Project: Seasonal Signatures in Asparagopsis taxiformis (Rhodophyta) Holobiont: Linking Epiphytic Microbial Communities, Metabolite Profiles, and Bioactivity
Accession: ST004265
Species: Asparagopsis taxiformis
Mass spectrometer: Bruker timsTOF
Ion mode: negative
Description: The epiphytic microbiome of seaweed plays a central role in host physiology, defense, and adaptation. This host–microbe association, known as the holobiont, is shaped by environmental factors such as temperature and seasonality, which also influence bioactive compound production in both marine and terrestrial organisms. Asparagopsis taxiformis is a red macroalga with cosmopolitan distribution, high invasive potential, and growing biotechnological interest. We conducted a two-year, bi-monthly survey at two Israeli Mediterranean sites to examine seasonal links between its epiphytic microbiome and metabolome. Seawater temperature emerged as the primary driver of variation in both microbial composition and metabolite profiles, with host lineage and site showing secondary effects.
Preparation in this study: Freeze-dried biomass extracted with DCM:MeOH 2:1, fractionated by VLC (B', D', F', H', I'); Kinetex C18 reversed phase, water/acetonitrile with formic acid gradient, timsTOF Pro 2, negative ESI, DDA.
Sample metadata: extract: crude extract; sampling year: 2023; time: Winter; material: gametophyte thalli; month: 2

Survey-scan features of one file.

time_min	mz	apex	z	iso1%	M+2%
0.41	178.9763	2.2e4	-	-	-
0.41	135.0302	1.6e4	-	-	-
0.41	142.9986	9.8e3	-	-	-
0.45	253.0933	2.3e6	1	10	2
0.45	141.0171	7.9e5	1	5	-
0.45	313.1147	1.7e5	1	13	-
0.45	223.0204	1.5e5	-	-	-
0.45	116.9726	1.3e5	-	-	-
0.45	201.0045	3.4e4	-	-	-
0.45	146.0463	2.5e4	-	-	-
0.45	160.8432	2.4e4	-	-	-
0.45	127.0016	2.2e4	-	-	-
0.45	128.0355	1.7e4	-	-	-
0.45	161.0459	1.6e4	-	-	-
0.45	177.8696	1.3e4	-	-	-
0.45	179.0564	1.2e4	-	-	-
0.45	119.0351	1.2e4	-	-	-
0.45	113.0229	1.1e4	-	-	-
0.45	158.8452	1.1e4	-	-	-
0.45	162.8410	1.1e4	-	-	-
0.45	300.9395	1.0e4	-	-	-
0.45	168.0331	1.0e4	-	-	-
0.45	298.9418	9.5e3	-	-	-
0.45	159.0314	6.8e3	-	-	-
0.45	101.0246	6.2e3	-	-	-
0.45	179.8680	5.8e3	-	-	-
0.45	193.0718	5.5e3	-	-	-
0.48	182.8251	7.9e5	-	-	-
0.48	333.0196	5.5e5	1	10	99
0.48	436.9258	4.2e5	1	10	49
0.48	180.8272	4.2e5	-	-	-
0.48	184.8231	4.0e5	-	-	-
0.48	138.8753	2.5e5	-	-	-
0.48	289.0702	2.5e5	1	11	32
0.48	434.9276	2.1e5	1	11	-
0.48	136.8777	1.8e5	-	-	-
0.48	160.9221	1.3e5	-	-	-
0.48	162.9202	1.3e5	-	-	-
0.48	154.9311	9.4e4	-	-	-
0.48	172.9415	9.2e4	1	3	61
0.48	691.0265	9.0e4	1	22	47
0.48	260.9445	6.6e4	-	-	-
0.48	156.9281	6.0e4	-	-	-
0.48	140.8727	5.7e4	-	-	-
0.48	228.8978	4.9e4	-	-	-
0.48	226.8998	4.8e4	-	-	-
0.48	347.0288	4.7e4	-	-	-
0.48	689.0283	4.4e4	-	-	-
0.48	270.9465	4.1e4	-	-	-
0.48	198.7991	3.9e4	-	-	-
0.48	243.0992	3.9e4	-	-	-
0.48	272.9445	3.9e4	-	-	-
0.48	538.8335	3.5e4	-	-	-
0.48	540.8315	3.3e4	-	-	-
0.48	388.6398	3.3e4	-	-	-
0.48	344.6902	3.1e4	-	-	-
0.48	494.8832	3.0e4	-	-	-
0.48	349.0259	2.9e4	-	-	-
0.48	238.7861	2.9e4	-	-	-
0.48	342.6925	2.5e4	-	-	-
0.48	282.7357	2.5e4	-	-	-
0.48	386.6419	2.4e4	-	-	-
0.48	420.7791	2.3e4	-	-	-
0.48	161.0094	2.2e4	-	-	-
0.48	390.6376	2.1e4	-	-	-
0.48	200.7971	2.1e4	-	-	-
0.48	496.8807	2.0e4	-	-	-
0.48	330.8062	2.0e4	-	-	-
0.48	196.8011	1.8e4	-	-	-
0.48	298.7425	1.8e4	-	-	-
0.48	346.6879	1.6e4	-	-	-
0.48	110.9758	1.5e4	-	-	-
0.48	300.7406	1.5e4	-	-	-
0.48	199.9929	1.5e4	-	-	-
0.48	201.9910	1.5e4	-	-	-
0.48	298.8059	1.4e4	-	-	-
0.48	152.0389	1.4e4	-	-	-
0.48	154.8495	1.4e4	-	-	-
0.48	450.9335	1.4e4	-	-	-
0.48	492.8855	1.3e4	-	-	-
0.48	598.7881	1.2e4	-	-	-
0.48	163.8967	1.2e4	-	-	-
0.48	642.7392	1.2e4	-	-	-
0.48	536.8355	1.2e4	-	-	-
0.48	542.8294	1.1e4	-	-	-
0.48	332.8044	1.1e4	-	-	-
0.48	286.8566	1.1e4	-	-	-
0.48	165.8945	1.0e4	-	-	-
0.48	277.0062	1.0e4	-	-	-
0.48	434.7120	1.0e4	-	-	-
0.48	152.8515	9.4e3	-	-	-
0.48	322.7873	9.3e3	-	-	-
0.48	158.9252	9.2e3	-	-	-
0.48	346.8317	9.2e3	-	-	-
0.48	134.9250	8.9e3	-	-	-
0.48	596.7904	8.9e3	-	-	-
0.48	225.9157	8.8e3	-	-	-
0.48	302.7053	8.5e3	-	-	-
0.48	448.9361	8.4e3	-	-	-
0.48	132.9271	8.3e3	-	-	-
0.48	640.7414	7.4e3	-	-	-
0.48	452.9304	7.3e3	-	-	-
0.48	296.8081	7.1e3	-	-	-
0.48	347.0060	7.0e3	-	-	-
0.48	120.9700	6.4e3	-	-	-
0.48	601.1298	6.0e3	-	-	-
0.48	262.7391	6.0e3	-	-	-
0.48	166.0181	5.6e3	-	-	-
0.48	584.9048	4.8e3	-	-	-
0.51	172.8432	1.6e6	1	1	49
0.51	170.8451	7.9e5	-	-	-
0.51	124.9915	6.0e5	1	2	5
0.51	218.8314	5.2e5	-	-	-
0.51	216.8332	4.2e5	-	-	-
0.51	220.8295	3.2e5	-	-	-
0.51	392.9758	2.2e5	1	10	26
0.51	214.8352	2.0e5	-	-	-
0.51	390.9780	1.7e5	1	10	-
0.51	262.8218	9.6e4	-	-	-
0.51	146.9492	8.9e4	-	-	-
0.51	128.8934	8.3e4	-	-	-
0.51	124.0075	4.3e4	-	-	-
0.51	647.0770	3.8e4	-	-	-
0.51	507.1939	3.6e4	1	21	-
0.51	103.0039	3.6e4	-	-	-
0.51	160.9642	3.5e4	-	-	-
0.51	224.8785	3.3e4	-	-	-
0.51	194.9260	2.9e4	-	-	-
0.51	148.9463	2.8e4	-	-	-
0.51	645.0792	2.5e4	-	-	-
0.51	118.9542	2.3e4	-	-	-
0.51	244.8295	2.3e4	-	-	-
0.51	318.7415	2.2e4	-	-	-
0.51	320.7394	2.2e4	-	-	-
0.51	417.0197	2.1e4	-	-	-
0.51	130.8906	2.1e4	-	-	-
0.51	346.7791	2.0e4	-	-	-
0.51	196.9231	2.0e4	-	-	-
0.51	198.8835	1.9e4	-	-	-
0.51	242.8329	1.8e4	-	-	-
0.51	158.9493	1.5e4	-	-	-
0.51	106.9809	1.5e4	-	-	-
0.51	206.9103	1.4e4	-	-	-
0.51	130.9542	1.4e4	-	-	-
0.51	204.9120	1.4e4	-	-	-
0.51	126.9360	1.4e4	-	-	-
0.51	162.9615	1.3e4	-	-	-
0.51	470.9339	1.3e4	-	-	-
0.51	200.8796	1.2e4	-	-	-
0.51	274.7919	1.1e4	-	-	-
0.51	174.8813	1.1e4	-	-	-
0.51	452.8999	1.1e4	-	-	-
0.51	310.8089	1.1e4	-	-	-
0.51	147.9808	1.1e4	-	-	-
0.51	300.8326	1.1e4	-	-	-
0.51	128.9330	1.0e4	-	-	-
0.51	408.9499	1.0e4	-	-	-
0.51	397.0998	9.9e3	-	-	-
0.51	302.7881	9.8e3	-	-	-
0.51	298.8353	9.7e3	-	-	-
0.51	649.0752	9.7e3	-	-	-
0.51	190.8988	9.6e3	-	-	-
0.51	611.0942	9.4e3	-	-	-
0.51	240.8735	9.1e3	-	-	-
0.51	227.9139	9.1e3	-	-	-
0.51	346.7373	8.8e3	-	-	-
0.51	138.0231	8.8e3	-	-	-
0.51	609.0949	8.6e3	-	-	-
0.51	348.7349	8.1e3	-	-	-
0.51	406.9518	7.9e3	-	-	-
0.51	192.8969	7.8e3	-	-	-
0.51	322.9894	7.8e3	-	-	-
0.51	176.8971	7.6e3	-	-	-
0.51	120.9514	7.5e3	-	-	-
0.51	587.1208	7.4e3	-	-	-
0.51	178.8936	7.2e3	-	-	-
0.51	342.7828	7.2e3	-	-	-
0.51	589.1953	7.0e3	-	-	-
0.51	238.8758	7.0e3	-	-	-
0.51	304.7854	6.6e3	-	-	-
0.51	324.9877	6.4e3	-	-	-
0.51	454.8976	6.1e3	-	-	-
0.51	450.9031	5.8e3	-	-	-
0.51	172.0618	5.4e3	-	-	-
0.51	116.0718	5.3e3	-	-	-
0.51	565.1488	5.0e3	-	-	-
0.51	518.8391	4.6e3	-	-	-
0.54	264.8367	6.4e4	-	-	-
0.54	266.8348	5.6e4	-	-	-
0.54	228.8333	2.7e4	-	-	-
0.54	130.0876	2.4e4	-	-	-
0.54	356.9982	1.7e4	-	-	-
0.54	311.0406	1.4e4	-	-	-
0.54	230.8313	1.2e4	-	-	-
0.54	499.0908	1.2e4	1	29	-
0.54	311.0515	1.1e4	-	-	-
0.54	196.8865	1.0e4	-	-	-
0.54	218.7892	8.4e3	-	-	-
0.54	393.0437	6.4e3	-	-	-
0.54	120.9105	6.4e3	-	-	-
0.54	529.1641	6.2e3	-	-	-
0.54	164.0720	6.1e3	-	-	-
0.54	313.0378	6.0e3	-	-	-
0.54	220.7867	6.0e3	-	-	-
0.54	118.9125	5.9e3	-	-	-
0.54	240.8358	5.8e3	-	-	-
0.54	414.9471	5.8e3	-	-	-
0.54	458.8993	5.7e3	-	-	-
0.54	431.8607	5.0e3	-	-	-
0.54	520.9943	4.8e3	-	-	-
0.54	581.0929	4.8e3	-	-	-
0.54	412.9494	4.4e3	-	-	-
0.57	286.7402	1.3e6	-	-	-
0.57	284.7422	6.9e5	-	-	-
0.57	288.7381	6.5e5	-	-	-
0.57	242.7904	1.8e5	-	-	-
0.57	240.7924	1.4e5	-	-	-
0.57	335.0846	7.7e4	1	23	15
0.57	244.7877	4.3e4	-	-	-
0.57	417.0874	3.3e4	1	27	17
0.57	283.0293	2.4e4	1	20	17
0.57	176.9814	2.3e4	-	-	-
0.57	222.9289	2.3e4	-	-	-
0.57	220.9310	1.9e4	-	-	-
0.57	355.0001	1.6e4	-	-	-
0.57	134.9857	1.1e4	-	-	-
0.57	299.0990	1.1e4	-	-	-
0.57	438.9911	9.2e3	-	-	-
0.57	436.9924	9.0e3	-	-	-
0.57	236.9088	8.6e3	-	-	-
0.57	299.0068	8.4e3	-	-	-
0.57	477.0977	7.9e3	-	-	-
0.57	192.9590	7.5e3	-	-	-
0.57	364.9409	7.0e3	-	-	-
0.57	206.9824	6.4e3	-	-	-
0.57	304.9322	4.9e3	-	-	-
0.57	136.9827	4.4e3	-	-	-
0.60	201.0258	3.8e5	1	18	14
0.60	343.0380	3.3e4	1	37	34
0.60	312.8237	2.5e4	-	-	-
0.60	143.0204	9.0e3	-	-	-
0.60	238.9063	7.8e3	-	-	-
0.60	275.0753	4.6e3	-	-	-
0.60	329.0226	4.5e3	-	-	-
0.63	217.0035	1.4e5	1	6	2
0.63	332.7287	4.5e4	-	-	-
0.63	334.7264	4.3e4	-	-	-
0.63	159.0152	2.6e4	1	16	-
0.63	174.9928	2.0e4	-	-	-
0.63	157.0360	2.0e4	1	18	-
0.63	359.0155	1.8e4	1	22	16
0.63	187.0102	1.5e4	1	18	19
0.63	301.0273	1.3e4	1	35	40
0.63	156.8883	7.9e3	-	-	-
0.63	202.9878	6.6e3	-	-	-
0.63	317.0049	6.3e3	-	-	-
0.63	154.8908	6.2e3	-	-	-
0.66	178.8447	5.0e3	-	-	-
0.69	380.7146	2.7e5	-	-	-
0.69	200.8383	5.8e4	-	-	-
0.69	198.8403	3.0e4	-	-	-
0.69	202.8363	2.7e4	-	-	-
0.69	228.8135	1.2e4	-	-	-
0.69	230.8114	1.2e4	-	-	-
0.71	126.9051	7.9e5	-	-	-
0.71	109.9333	9.0e3	-	-	-
0.71	140.9517	5.4e3	-	-	-
0.74	168.9467	4.6e5	1	5	69
0.74	111.9303	6.7e3	-	-	-
0.77	392.6609	7.0e3	-	-	-
0.77	390.6635	6.4e3	-	-	-
0.83	214.8941	1.4e5	1	5	25
0.83	212.8964	1.1e5	1	5	-
0.83	309.8238	7.0e3	-	-	-
0.90	258.8439	7.8e4	1	6	51
0.90	440.6454	2.7e4	1	5	16
0.90	271.8444	4.4e3	-	-	-
0.92	438.6500	7.1e4	-	-	-
0.92	256.8460	3.8e4	1	6	-
0.92	436.6496	5.4e3	-	-	-
0.94	188.9056	1.2e4	-	-	-
1.07	337.7404	7.8e3	-	-	-
1.31	448.6483	4.8e3	-	-	-
1.35	276.7998	1.1e5	-	-	-
1.47	158.9178	4.5e4	-	-	-
1.47	162.9120	1.5e4	-	-	-
1.54	160.9149	4.2e4	-	-	-
1.85	444.6436	4.8e3	-	-	-
1.94	312.8235	7.5e3	-	-	-
1.96	226.8307	1.9e4	-	-	-
2.02	380.7145	1.4e5	-	-	-
2.21	204.8651	4.9e3	-	-	-
2.67	248.7559	4.5e3	-	-	-
2.79	148.9463	7.0e3	-	-	-
2.83	326.7257	9.2e3	-	-	-
2.91	146.9492	2.1e4	-	-	-
2.91	252.7519	1.2e4	-	-	-
2.96	250.7540	1.2e4	-	-	-
3.03	330.7212	5.2e3	-	-	-
3.39	328.7235	1.0e4	-	-	-
3.67	184.8231	4.7e3	-	-	-
3.72	182.8252	8.2e3	-	-	-
3.72	194.8761	5.1e3	-	-	-
3.73	180.8272	4.8e3	-	-	-
3.99	372.8234	9.6e3	-	-	-
4.13	240.8234	9.8e3	-	-	-
4.18	236.8287	7.2e3	-	-	-
4.18	114.8956	4.8e3	-	-	-
4.20	238.8261	1.3e4	-	-	-
4.54	282.7760	1.8e4	-	-	-
4.54	116.8934	6.1e3	-	-	-
4.56	284.7736	1.7e4	-	-	-
4.56	280.7782	6.8e3	-	-	-
4.57	286.7711	6.2e3	-	-	-
4.61	144.0458	4.7e3	-	-	-
4.64	304.9323	1.4e4	1	11	-
4.69	179.0351	5.4e3	-	-	-
4.78	242.1765	6.8e3	-	-	-
4.97	430.8287	5.8e4	1	11	-
5.05	181.1348	2.4e5	1	11	1
5.07	402.8339	7.0e3	-	-	-
5.09	302.7893	9.7e3	-	-	-
5.09	304.7871	7.5e3	-	-	-
5.11	300.7911	5.0e3	-	-	-
5.17	326.7258	2.5e4	-	-	-
5.17	330.7213	1.4e4	-	-	-
5.19	414.7241	2.0e4	-	-	-
5.19	412.7260	1.8e4	-	-	-
5.19	158.8452	1.5e4	-	-	-
5.19	416.7216	9.7e3	-	-	-
5.19	324.7279	7.8e3	-	-	-
5.19	250.7541	7.1e3	-	-	-
5.19	410.7281	5.8e3	-	-	-
5.19	346.7392	5.4e3	-	-	-
5.19	348.7370	5.4e3	-	-	-
5.21	160.8432	2.9e4	-	-	-
5.21	162.8412	1.5e4	-	-	-
5.23	328.7236	3.0e4	1	4	-
5.27	404.6951	3.3e4	-	-	-
5.27	402.6975	2.4e4	-	-	-
5.27	406.6929	2.1e4	-	-	-
5.27	400.7000	6.7e3	-	-	-
5.27	408.6901	5.3e3	-	-	-
5.29	240.7521	1.0e4	-	-	-
5.29	406.6341	1.0e4	-	-	-
5.29	408.6321	8.0e3	-	-	-
5.29	458.6740	5.1e3	-	-	-
5.29	504.5773	5.0e3	-	-	-
5.29	502.5790	4.7e3	-	-	-
5.31	238.7540	9.5e3	-	-	-
5.31	404.6364	6.7e3	-	-	-
5.31	478.6190	5.2e3	-	-	-
5.36	448.6447	7.9e5	1	6	80
5.36	446.6469	4.7e5	1	5	-
5.36	452.6404	2.3e5	1	5	13
5.36	444.6489	1.1e5	1	5	-
5.36	368.7184	5.5e4	-	-	-
5.36	366.7205	4.9e4	-	-	-
5.36	370.7162	2.5e4	-	-	-
5.36	239.0780	2.1e4	1	16	10
5.36	364.7226	1.4e4	-	-	-
5.36	288.8101	9.6e3	-	-	-
5.36	290.8079	6.4e3	-	-	-
5.36	286.8122	5.6e3	-	-	-
5.36	372.7140	5.2e3	-	-	-
5.43	418.2002	6.1e4	1	26	3
5.43	440.1823	4.5e3	-	-	-
5.46	157.1236	1.1e4	-	-	-
5.48	293.1764	9.4e4	1	20	-
5.48	236.1060	3.5e4	1	13	-
5.48	221.1550	1.9e4	-	-	-
5.48	315.1584	4.9e3	-	-	-
5.48	220.1473	4.5e3	-	-	-
5.50	164.0720	1.1e4	-	-	-
5.54	309.1714	7.5e3	1	25	-
5.56	277.1815	2.8e4	1	18	-
5.67	288.8823	1.1e4	-	-	-
5.67	286.8848	8.4e3	-	-	-
5.67	332.8720	6.3e3	-	-	-
5.67	290.8788	5.4e3	-	-	-
5.76	465.7036	5.1e3	-	-	-
5.78	540.5807	1.9e4	-	-	-
5.78	538.5825	1.5e4	-	-	-
5.78	542.5786	1.3e4	-	-	-
5.83	188.9396	1.4e4	-	-	-
5.83	206.9502	6.8e3	-	-	-
5.86	334.8969	5.4e3	-	-	-
5.90	294.9042	5.0e3	-	-	-
5.96	228.9322	7.6e3	-	-	-
6.04	530.5913	2.6e4	-	-	-
6.04	528.5936	2.0e4	-	-	-
6.04	532.5890	1.6e4	-	-	-
6.04	322.7707	1.3e4	-	-	-
6.04	324.7683	1.1e4	-	-	-
6.04	526.5955	5.5e3	-	-	-
6.04	534.5869	4.8e3	-	-	-
6.04	320.7730	4.8e3	-	-	-
6.07	528.5530	2.0e4	-	-	-
6.07	526.5547	1.5e4	-	-	-
6.07	530.5507	1.3e4	-	-	-
